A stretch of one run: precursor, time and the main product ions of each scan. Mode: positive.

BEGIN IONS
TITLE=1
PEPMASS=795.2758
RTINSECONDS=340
736.4715 86
594.2585 88
564.2605 94
540.0506 90
411.8788 92
327.1864 90
292.1660 88
195.1152 86
151.0800 100
121.0652 92
END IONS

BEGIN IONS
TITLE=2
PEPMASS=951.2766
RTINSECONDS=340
828.9800 45
711.5755 54
686.2418 48
601.3925 46
537.3949 100
437.1982 47
436.1877 43
412.9135 49
306.2526 46
225.1465 55
END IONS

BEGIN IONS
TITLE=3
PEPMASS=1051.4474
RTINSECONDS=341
876.3403 22
841.9755 22
821.3591 24
779.7532 22
622.9850 24
540.3949 21
538.3861 45
537.3896 100
508.0251 21
129.0523 26
END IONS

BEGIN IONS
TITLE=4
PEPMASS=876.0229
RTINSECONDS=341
531.1957 51
513.1818 21
510.2076 18
509.1995 23
308.0883 100
297.1416 25
271.1073 20
150.1030 18
120.0600 20
119.0828 20
END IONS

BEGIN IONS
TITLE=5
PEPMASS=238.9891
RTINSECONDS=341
202.9543 23
193.0653 36
166.0790 23
165.0700 68
164.0604 42
140.0555 24
139.0539 100
137.0217 97
129.0345 48
105.0330 27
END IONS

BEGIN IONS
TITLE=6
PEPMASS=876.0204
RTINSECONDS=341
591.2156 37
537.3892 27
532.1927 41
531.1970 100
513.1994 23
509.2044 27
409.1703 33
308.0895 86
299.1603 26
133.0670 23
END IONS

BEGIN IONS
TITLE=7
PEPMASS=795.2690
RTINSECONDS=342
744.9603 65
480.8030 88
393.2164 79
262.1062 77
249.0649 68
240.0971 75
149.0638 69
135.0048 84
133.0670 65
105.0337 100
END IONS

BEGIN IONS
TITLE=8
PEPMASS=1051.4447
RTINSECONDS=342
539.3925 24
538.3874 57
537.3947 100
523.9480 22
513.9960 23
491.1133 25
318.3799 23
308.0947 30
229.1452 23
226.9451 22
END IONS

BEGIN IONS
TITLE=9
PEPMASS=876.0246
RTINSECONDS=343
592.2163 25
547.2301 24
537.3928 39
532.2084 36
531.2034 40
309.0784 46
308.0912 100
299.1613 24
257.1229 24
192.0497 23
END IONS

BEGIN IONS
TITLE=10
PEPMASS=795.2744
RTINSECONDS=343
485.7915 74
438.0899 85
268.0913 74
246.1742 74
240.1010 85
193.0854 76
191.1131 78
169.8990 100
161.0217 76
137.0615 83
END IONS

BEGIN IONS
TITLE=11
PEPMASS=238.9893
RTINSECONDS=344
224.1057 37
211.1040 32
209.1019 49
209.0817 34
197.1024 46
181.1033 36
180.0843 35
165.0690 100
137.0219 29
105.0616 39
END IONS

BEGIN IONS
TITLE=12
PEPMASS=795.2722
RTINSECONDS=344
701.1877 94
688.2099 84
633.1362 100
583.1096 73
381.2598 87
327.1617 82
220.7694 94
215.2566 76
160.9482 87
123.0554 94
END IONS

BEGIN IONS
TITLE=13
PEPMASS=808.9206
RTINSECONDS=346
465.0589 32
369.1308 11
368.1295 33
367.1259 100
358.0816 20
326.0860 19
284.0898 34
270.0383 19
229.0336 25
162.0865 13
END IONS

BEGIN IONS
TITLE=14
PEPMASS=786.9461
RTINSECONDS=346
410.0922 22
377.1131 26
320.0605 22
288.0896 24
263.1118 27
262.1050 79
261.0965 48
260.0901 100
208.0591 20
190.0505 23
END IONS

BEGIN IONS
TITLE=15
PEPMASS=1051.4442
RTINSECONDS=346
862.2646 19
538.3959 44
537.3936 100
517.1508 11
498.8138 12
468.8684 10
416.1114 14
284.0926 11
253.1271 12
174.9323 12
END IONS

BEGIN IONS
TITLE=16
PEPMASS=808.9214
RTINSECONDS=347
465.0609 21
368.1274 26
367.1263 100
358.0770 13
326.0883 16
285.0922 6
284.0907 43
270.0340 15
230.0412 8
229.0329 16
END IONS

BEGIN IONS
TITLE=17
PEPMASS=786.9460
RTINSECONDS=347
377.1116 29
343.1337 14
294.0718 10
292.0699 11
288.0864 17
263.1100 16
262.1059 67
261.0911 38
260.0920 100
208.0598 24
END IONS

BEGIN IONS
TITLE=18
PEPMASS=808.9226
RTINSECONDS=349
540.4012 43
466.0455 33
465.0539 87
401.1182 27
368.1245 34
367.1259 100
326.0878 24
284.0905 60
229.0319 47
129.9857 30
END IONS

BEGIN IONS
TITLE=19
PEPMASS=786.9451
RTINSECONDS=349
706.8754 26
620.0687 28
537.3907 30
377.1199 79
339.8975 31
262.1083 80
260.0930 100
220.0542 26
210.0499 28
208.0624 70
END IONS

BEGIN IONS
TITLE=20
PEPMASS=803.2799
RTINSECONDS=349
801.5180 8
574.0236 10
539.3997 11
538.3926 41
537.3919 100
536.2748 8
491.5989 9
402.8934 9
234.0855 8
190.0390 9
END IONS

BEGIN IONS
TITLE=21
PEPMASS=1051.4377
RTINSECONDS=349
674.7587 9
618.9689 9
578.1365 9
539.4023 25
538.3950 62
537.4877 8
537.3940 100
421.8718 9
369.2009 10
130.0492 8
END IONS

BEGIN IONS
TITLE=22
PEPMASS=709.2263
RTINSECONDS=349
707.4557 74
661.4606 60
616.6883 66
574.4432 57
538.4386 75
537.3954 54
357.1344 54
340.9477 62
232.9146 100
128.9530 56
END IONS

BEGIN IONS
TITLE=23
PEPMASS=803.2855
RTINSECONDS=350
539.3937 17
538.4524 7
538.3911 21
538.2258 6
537.4823 7
537.3893 100
469.3551 6
289.1565 6
235.0455 6
156.9485 7
END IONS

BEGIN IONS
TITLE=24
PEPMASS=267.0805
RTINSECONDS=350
149.9594 8
149.0832 15
133.9546 8
99.0168 4
98.9850 100
97.1031 12
END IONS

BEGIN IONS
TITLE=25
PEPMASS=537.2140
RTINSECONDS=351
534.3737 100
505.9142 50
322.0513 42
312.8777 42
294.8186 53
262.0381 46
204.9921 43
173.0863 44
167.1394 49
145.0188 47
END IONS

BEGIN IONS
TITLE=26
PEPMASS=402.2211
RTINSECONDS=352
400.3080 8
284.2673 35
283.2618 100
281.0641 8
275.8830 8
270.9204 8
238.8502 10
223.9147 8
187.1060 9
179.1758 9
END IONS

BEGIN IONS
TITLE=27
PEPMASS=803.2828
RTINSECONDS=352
704.0087 32
539.3907 45
537.3876 100
446.2122 30
391.0049 28
319.2750 29
291.1904 28
288.9194 25
283.2673 46
228.9400 26
END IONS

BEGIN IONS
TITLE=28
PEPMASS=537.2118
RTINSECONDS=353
534.3721 76
533.9901 78
514.8259 98
512.3452 80
369.2162 91
367.1951 78
320.9344 80
299.1299 100
138.1212 75
132.0860 75
END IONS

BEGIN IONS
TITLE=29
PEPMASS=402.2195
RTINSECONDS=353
309.1817 21
284.2553 28
283.2632 100
279.8975 18
242.2364 21
203.9561 28
181.2209 22
169.9325 23
133.0714 22
129.0748 19
END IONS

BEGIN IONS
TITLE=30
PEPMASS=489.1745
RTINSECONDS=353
456.2488 94
442.8679 78
402.1738 74
383.1774 63
376.1775 91
365.1436 100
339.9445 69
302.0145 78
254.9855 68
173.1361 69
END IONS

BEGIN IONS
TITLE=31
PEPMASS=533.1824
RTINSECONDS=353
531.4177 61
493.3160 100
468.1351 58
448.0051 77
343.0339 62
317.7867 83
310.9480 53
307.0192 56
176.0393 67
140.1448 73
END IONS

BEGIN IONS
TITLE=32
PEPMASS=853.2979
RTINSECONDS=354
656.2842 77
614.0555 79
537.3900 100
410.8534 79
336.2447 80
288.9431 84
288.9194 84
145.0021 89
143.0126 79
107.9596 75
END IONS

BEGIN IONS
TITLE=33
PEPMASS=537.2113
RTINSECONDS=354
515.1246 63
493.3123 100
483.7927 64
422.9965 70
360.3440 89
340.8960 60
276.0454 69
237.9962 74
158.9596 63
134.0699 77
END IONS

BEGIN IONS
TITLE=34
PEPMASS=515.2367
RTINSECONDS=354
437.1864 39
427.3013 46
287.1701 36
259.0605 30
236.1636 37
220.8107 38
143.0163 100
133.0292 32
121.1114 41
117.0157 34
END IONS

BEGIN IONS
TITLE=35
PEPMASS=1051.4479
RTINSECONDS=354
636.9628 4
540.3940 6
539.3912 16
538.3963 24
537.3924 100
537.0629 6
506.7570 4
478.1968 4
407.1910 5
282.9529 5
END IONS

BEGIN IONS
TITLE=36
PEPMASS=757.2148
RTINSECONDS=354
705.3729 100
508.2590 100
507.9091 90
463.2566 84
406.8257 96
387.1307 86
386.4301 84
316.1253 94
228.1216 82
221.9360 90
END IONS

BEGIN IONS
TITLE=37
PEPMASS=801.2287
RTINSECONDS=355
582.8306 63
567.1061 47
538.3851 57
537.5519 61
537.3936 90
313.6707 47
291.1874 64
289.1702 59
288.9300 66
242.9249 100
END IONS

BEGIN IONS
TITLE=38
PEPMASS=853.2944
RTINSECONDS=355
705.2620 65
660.3652 66
537.3990 100
469.2560 65
358.1401 62
344.3664 79
341.0908 65
337.1581 61
337.1001 73
226.9571 69
END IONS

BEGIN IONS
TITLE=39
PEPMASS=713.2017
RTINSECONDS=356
569.9106 75
479.2391 100
464.2681 84
347.1679 71
331.1733 70
304.8960 89
285.0021 78
194.0296 70
155.0618 68
133.9869 71
END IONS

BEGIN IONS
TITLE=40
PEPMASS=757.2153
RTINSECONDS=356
754.5024 65
594.7153 61
536.3159 60
419.2267 71
407.1784 100
407.1534 69
359.2114 61
337.1139 61
233.1271 74
214.1202 76
END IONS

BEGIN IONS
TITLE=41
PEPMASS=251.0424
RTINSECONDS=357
217.9244 25
166.9567 29
134.0603 30
133.1447 17
133.0654 100
127.0724 35
105.0694 34
98.9750 28
END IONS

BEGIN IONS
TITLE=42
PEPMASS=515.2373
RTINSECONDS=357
407.1861 34
387.9409 36
307.2352 30
302.0523 30
280.9938 30
269.2195 31
166.0732 32
161.0261 42
143.0163 100
115.0246 39
END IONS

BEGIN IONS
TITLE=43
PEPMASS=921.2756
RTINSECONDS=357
789.9824 19
677.9657 15
565.9574 15
539.3149 8
538.4044 25
537.3935 42
467.5019 9
433.9497 11
408.1848 30
407.1816 100
END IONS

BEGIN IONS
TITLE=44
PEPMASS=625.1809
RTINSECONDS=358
518.1725 59
407.1728 60
392.9156 73
331.2015 73
312.0471 61
303.1671 64
243.1244 88
199.1001 100
170.0932 59
160.0703 60
END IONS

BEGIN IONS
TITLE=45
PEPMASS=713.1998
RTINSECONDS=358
603.9227 83
473.1562 96
465.1423 90
439.1371 83
417.7926 100
407.1982 83
383.1615 81
377.1699 94
361.8560 81
327.2004 85
END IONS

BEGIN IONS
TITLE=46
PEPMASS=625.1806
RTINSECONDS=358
579.1923 67
553.2994 64
419.2335 59
409.1439 59
348.8301 59
262.0860 61
259.1141 62
183.1006 67
171.0636 100
169.0900 58
END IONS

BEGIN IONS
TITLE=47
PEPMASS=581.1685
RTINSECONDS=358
487.1151 96
462.4159 66
361.2010 71
347.1696 66
301.9586 66
259.1141 88
232.0822 74
227.1273 100
216.9821 69
171.0671 71
END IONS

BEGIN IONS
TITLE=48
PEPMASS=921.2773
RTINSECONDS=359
789.9749 54
677.9799 64
566.9528 40
565.9634 57
538.3970 65
538.0394 37
537.3940 100
407.1767 59
250.9081 43
175.9941 37
END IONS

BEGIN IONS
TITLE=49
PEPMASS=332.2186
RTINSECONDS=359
317.1868 10
241.2692 27
240.2691 100
225.7975 7
212.2355 11
104.0600 10
END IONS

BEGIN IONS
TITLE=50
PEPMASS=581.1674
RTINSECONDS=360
572.0834 77
531.0005 100
357.1394 79
216.0981 92
213.1212 85
187.0898 86
175.9496 83
142.0550 77
125.0569 76
124.0795 83
END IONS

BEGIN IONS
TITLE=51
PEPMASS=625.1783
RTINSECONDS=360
540.3837 54
481.4355 55
467.0980 62
435.7182 63
373.1420 55
371.1642 100
357.1432 80
317.1591 61
171.0526 57
127.0232 59
END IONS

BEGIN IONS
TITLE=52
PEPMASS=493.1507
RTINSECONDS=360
489.7949 55
431.0529 66
401.1785 100
387.1499 59
371.1593 56
365.1325 87
357.1494 94
302.1945 61
287.1462 52
249.2154 57
END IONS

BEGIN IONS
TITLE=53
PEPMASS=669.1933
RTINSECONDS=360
543.0612 47
537.3799 45
491.5981 45
437.1985 43
357.1483 91
344.1186 44
327.9176 49
243.1170 100
241.1442 52
220.9406 78
END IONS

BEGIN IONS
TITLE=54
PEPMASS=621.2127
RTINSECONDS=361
589.8904 72
537.3973 61
497.7066 58
409.1506 93
387.2556 58
371.1637 59
357.1394 58
295.6878 64
240.9588 100
168.9352 55
END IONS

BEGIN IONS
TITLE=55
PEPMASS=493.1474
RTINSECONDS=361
440.3416 54
421.2183 90
381.1985 100
365.1423 76
329.2848 59
269.0727 57
243.1231 54
189.2245 62
142.0614 86
121.9735 54
END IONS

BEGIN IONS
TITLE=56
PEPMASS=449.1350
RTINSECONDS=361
423.1759 87
420.1720 51
419.0427 56
385.1121 54
365.1376 54
319.0581 50
285.2605 56
255.0014 100
199.0965 62
111.0439 50
END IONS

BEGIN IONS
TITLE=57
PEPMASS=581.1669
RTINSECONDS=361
579.3322 80
533.2084 96
351.1951 80
293.0988 88
264.0200 100
261.1014 80
244.1202 78
243.1169 78
156.0768 76
154.9451 100
END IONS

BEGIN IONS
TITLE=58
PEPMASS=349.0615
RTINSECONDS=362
316.0434 88
264.0071 100
244.7208 97
241.0081 56
214.9175 23
END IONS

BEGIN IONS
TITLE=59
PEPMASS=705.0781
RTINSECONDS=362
703.4174 26
618.2052 28
543.2325 28
539.3846 39
538.4005 29
394.3334 28
371.1592 66
357.1460 100
350.1962 24
227.8151 33
END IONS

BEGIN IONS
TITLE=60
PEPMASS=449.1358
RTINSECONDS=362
406.1186 52
405.1497 81
365.1437 71
291.0208 100
277.9997 51
274.0117 53
263.9681 48
242.7631 54
152.0624 48
127.0679 56
END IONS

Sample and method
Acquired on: maXis
Preparation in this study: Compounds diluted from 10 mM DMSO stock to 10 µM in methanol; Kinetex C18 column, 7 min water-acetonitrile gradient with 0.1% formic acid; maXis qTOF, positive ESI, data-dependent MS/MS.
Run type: standard
Method: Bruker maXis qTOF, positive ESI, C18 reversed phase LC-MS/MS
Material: natural product library compound MLS000563041
Study: NIH Natural Products Library
Repository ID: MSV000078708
